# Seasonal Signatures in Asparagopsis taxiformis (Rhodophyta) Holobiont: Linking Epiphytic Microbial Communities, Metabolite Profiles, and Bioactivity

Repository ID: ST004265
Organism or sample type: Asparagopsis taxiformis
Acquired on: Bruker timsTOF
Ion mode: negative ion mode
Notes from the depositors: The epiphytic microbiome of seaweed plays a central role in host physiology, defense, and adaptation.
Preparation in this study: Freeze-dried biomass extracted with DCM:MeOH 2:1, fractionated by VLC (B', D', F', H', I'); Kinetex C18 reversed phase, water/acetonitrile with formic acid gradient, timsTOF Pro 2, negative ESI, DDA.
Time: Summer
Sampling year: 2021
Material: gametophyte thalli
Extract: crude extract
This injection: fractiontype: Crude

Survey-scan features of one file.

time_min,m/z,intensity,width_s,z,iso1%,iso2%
5.32,315.1344,2.4e3,11,-,-,-
5.32,398.7554,1.6e3,15,-,-,-
5.35,436.6255,8.8e3,11,-,-,-
5.35,410.6285,8.5e3,10,-,-,-
5.35,324.7269,7.3e3,121,-,-,-
5.35,382.7146,4.6e3,10,-,-,-
5.35,438.6230,4.0e3,8,-,-,-
5.35,402.6368,3.6e3,8,-,-,-
5.35,192.8056,3.1e3,8,-,-,-
5.35,454.5905,2.8e3,9,-,-,-
5.35,221.0666,2.7e3,34,-,-,-
5.35,384.7125,2.2e3,8,-,-,-
5.35,410.7853,2.0e3,16,-,-,-
5.35,266.8214,1.9e3,8,-,-,-
5.38,370.7730,5.5e3,7,-,-,-
5.38,372.7701,5.1e3,7,-,-,-
5.38,504.6611,3.4e3,10,-,-,-
5.38,506.6581,3.1e3,9,-,-,-
5.38,464.5804,3.1e3,7,-,-,-
5.41,364.7215,1.0e4,8,-,-,-
5.41,288.8084,7.6e3,13,-,-,-
5.41,392.7750,6.4e3,8,-,-,-
5.41,394.7728,5.1e3,10,-,-,-
5.41,290.8067,4.0e3,10,-,-,-
5.41,302.8467,2.5e3,7,-,-,-
5.41,550.5638,2.4e3,11,-,-,-
5.41,396.7679,2.3e3,10,-,-,-
5.41,548.5649,1.7e3,7,-,-,-
5.44,544.5374,2.3e3,7,-,-,-
5.44,390.7771,1.9e3,7,-,-,-
5.46,482.8359,5.7e3,10,-,-,-
5.46,416.7203,5.1e3,5,-,-,-
5.46,414.7217,4.0e3,8,-,-,-
5.46,484.8334,3.6e3,10,-,-,-
5.46,312.7679,3.6e3,8,-,-,-
5.46,418.7173,3.1e3,9,-,-,-
5.46,347.1242,2.8e3,13,-,-,-
5.46,480.8387,2.8e3,8,-,-,-
5.46,310.7703,2.4e3,8,-,-,-
5.46,486.8309,2.3e3,8,-,-,-
